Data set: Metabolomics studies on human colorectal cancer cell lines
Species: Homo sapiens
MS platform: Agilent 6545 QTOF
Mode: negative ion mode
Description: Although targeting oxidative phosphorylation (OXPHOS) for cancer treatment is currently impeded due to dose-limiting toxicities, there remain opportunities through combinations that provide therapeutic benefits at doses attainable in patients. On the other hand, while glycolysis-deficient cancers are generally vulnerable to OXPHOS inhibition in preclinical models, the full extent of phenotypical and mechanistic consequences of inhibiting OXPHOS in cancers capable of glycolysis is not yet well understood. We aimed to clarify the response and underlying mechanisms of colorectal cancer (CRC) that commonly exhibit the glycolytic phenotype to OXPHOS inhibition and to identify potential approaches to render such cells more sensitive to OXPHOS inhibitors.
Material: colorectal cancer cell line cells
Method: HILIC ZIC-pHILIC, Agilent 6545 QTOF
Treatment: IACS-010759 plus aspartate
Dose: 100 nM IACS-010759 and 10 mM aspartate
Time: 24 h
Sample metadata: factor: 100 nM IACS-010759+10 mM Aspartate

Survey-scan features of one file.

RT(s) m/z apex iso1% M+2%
201 712.484 1.9e3 - -
202 659.506 7.5e3 - -
202 698.545 6.2e3 - -
202 802.560 5.3e3 - -
202 856.600 3.7e3 - -
202 112.986 2.8e3 - -
202 356.259 2.4e3 - -
202 697.482 2.4e3 - -
202 712.523 2.1e3 - -
202 561.502 2.1e3 - -
202 619.582 2.0e3 - -
203 620.595 5.5e3 - -
203 740.517 5.3e3 - -
203 645.447 4.8e3 - -
203 673.617 3.5e3 - -
203 875.668 3.2e3 - -
203 591.611 3.0e3 - -
203 645.599 3.0e3 - -
203 689.522 3.0e3 - -
203 330.251 2.4e3 - -
203 808.590 6.9e3 - -
203 730.541 4.8e3 53 -
203 131.008 4.5e3 - -
203 329.267 4.4e3 - -
203 702.528 4.0e3 - -
203 855.590 3.5e3 - -
203 754.554 3.4e3 - -
203 817.534 3.1e3 - -
203 709.606 3.1e3 - -
203 876.611 2.0e3 - -
204 303.232 6.1e3 - -
204 874.609 5.2e3 - -
204 660.508 3.5e3 - -
204 361.281 3.4e3 - -
204 736.511 3.3e3 - -
204 437.257 3.2e3 - -
204 303.253 3.0e3 - -
204 644.985 2.7e3 - -
204 183.012 2.4e3 - -
204 618.610 1.9e3 - -
205 194.988 9.0e3 - -
205 738.504 7.8e3 - -
205 327.252 6.1e3 - -
205 874.662 5.4e3 - -
205 591.579 5.0e3 48 -
205 60.994 4.8e3 - -
205 824.657 4.4e3 60 -
205 739.562 3.3e3 - -
205 509.288 2.6e3 - -
205 871.603 2.4e3 - -
205 715.506 8.6e3 - -
205 265.166 6.9e3 - -
205 831.590 3.4e3 - -
205 298.155 2.7e3 - -
205 358.239 2.7e3 - -
205 555.271 2.5e3 - -
205 287.222 2.2e3 - -
205 474.426 2.1e3 - -
206 698.505 7.8e3 - -
206 687.531 3.1e3 - -
206 356.225 2.0e3 - -
207 180.989 8.0e3 - -
207 315.136 6.2e3 - -
207 474.309 5.7e3 - -
207 644.622 2.9e3 - -
207 771.561 2.6e3 - -
207 342.245 2.5e3 - -
207 890.615 2.1e3 - -
207 297.266 2.0e3 - -
207 689.493 5.4e3 - -
207 694.956 4.7e3 - -
207 268.164 2.1e3 - -
207 631.471 1.9e3 - -
208 873.666 7.9e3 - -
208 599.501 3.6e3 - -
208 444.994 3.3e3 - -
208 305.247 3.1e3 - -
208 144.992 2.6e3 - -
208 355.243 2.4e3 - -
208 121.030 2.1e3 - -
208 562.899 2.0e3 - -
209 623.151 7.4e3 42 -
209 328.233 5.6e3 - -
209 297.242 3.4e3 - -
209 328.254 3.0e3 - -
209 331.000 2.8e3 - -
209 269.246 2.8e3 - -
209 301.236 2.6e3 - -
209 817.575 2.1e3 - -
209 420.253 2.1e3 - -
209 269.211 7.6e3 - -
209 330.979 5.3e3 - -
209 370.277 3.6e3 - -
209 284.287 3.6e3 - -
209 321.217 2.9e3 - -
209 645.476 2.5e3 - -
209 307.161 2.2e3 - -
210 227.201 8.5e3 - -
210 361.259 6.1e3 - -
210 225.185 3.2e3 - -
210 362.260 2.5e3 - -
210 343.246 2.2e3 - -
210 277.144 1.9e3 - -
211 207.138 6.6e3 - -
211 429.352 2.8e3 - -
211 341.226 2.6e3 - -
211 321.170 2.3e3 - -
211 626.544 2.1e3 - -
211 647.462 2.0e3 - -
211 279.178 5.9e3 - -
211 267.179 5.7e3 - -
211 688.519 5.2e3 - -
211 329.246 5.2e3 - -
211 616.469 3.1e3 - -
211 111.001 2.8e3 - -
211 251.164 2.8e3 - -
212 225.149 3.6e3 - -
212 209.086 3.0e3 - -
212 299.258 2.8e3 - -
212 429.356 2.5e3 - -
213 421.251 2.9e3 - -
213 687.527 2.2e3 - -
213 809.594 2.0e3 - -
213 313.199 7.9e3 - -
213 324.152 4.7e3 - -
213 227.218 4.1e3 - -
213 241.216 3.2e3 - -
213 199.188 2.4e3 - -
213 401.253 2.3e3 - -
213 210.089 2.2e3 - -
214 235.170 7.5e3 - -
214 207.157 3.7e3 - -
214 271.226 3.6e3 - -
214 301.214 3.5e3 - -
214 178.099 3.2e3 - -
215 794.949 4.2e3 - -
215 247.457 3.9e3 - -
215 388.154 3.4e3 - -
215 674.491 2.9e3 - -
215 809.513 2.6e3 - -
215 690.502 2.4e3 - -
216 89.025 4.2e3 - -
216 353.205 3.5e3 - -
216 235.188 4.6e3 - -
216 387.236 3.1e3 - -
217 220.146 8.9e3 - -
217 221.172 8.3e3 - -
217 244.137 8.2e3 - -
217 236.123 5.4e3 - -
217 220.164 4.5e3 - -
217 244.155 4.2e3 - -
217 241.178 2.7e3 - -
217 327.143 2.3e3 - -
218 313.224 3.7e3 - -
218 327.180 3.6e3 - -
218 250.977 2.8e3 - -
218 351.180 2.5e3 - -
218 469.362 1.9e3 - -
218 620.621 1.8e3 - -
218 361.281 3.1e3 - -
218 335.184 3.1e3 - -
218 291.159 3.0e3 - -
218 353.071 2.3e3 - -
218 305.173 2.2e3 - -
219 199.170 4.8e3 - -
219 337.200 3.7e3 - -
219 733.484 3.0e3 - -
219 370.354 2.7e3 - -
219 429.355 2.6e3 - -
219 850.579 2.5e3 - -
219 287.184 2.3e3 - -
219 480.968 2.2e3 - -
219 319.189 2.2e3 - -
219 645.477 2.1e3 - -
220 223.170 5.3e3 - -
220 560.898 4.2e3 - -
220 844.945 4.1e3 - -
220 120.053 3.5e3 - -
220 270.139 2.4e3 - -
220 193.097 2.3e3 - -
220 267.179 4.8e3 - -
220 255.123 3.6e3 - -
220 229.180 3.0e3 - -
220 223.188 2.7e3 - -
220 321.169 2.3e3 - -
220 368.315 2.3e3 - -
220 872.594 2.1e3 - -
220 840.543 2.0e3 - -
221 644.958 4.9e3 - -
221 353.047 4.0e3 - -
221 301.162 2.8e3 - -
222 269.159 4.9e3 - -
222 299.184 2.8e3 - -
222 314.202 2.5e3 - -
222 341.188 4.1e3 - -
222 373.220 2.7e3 - -
222 686.469 2.3e3 - -
222 343.170 2.2e3 - -
222 281.173 2.2e3 - -
222 287.219 2.0e3 - -
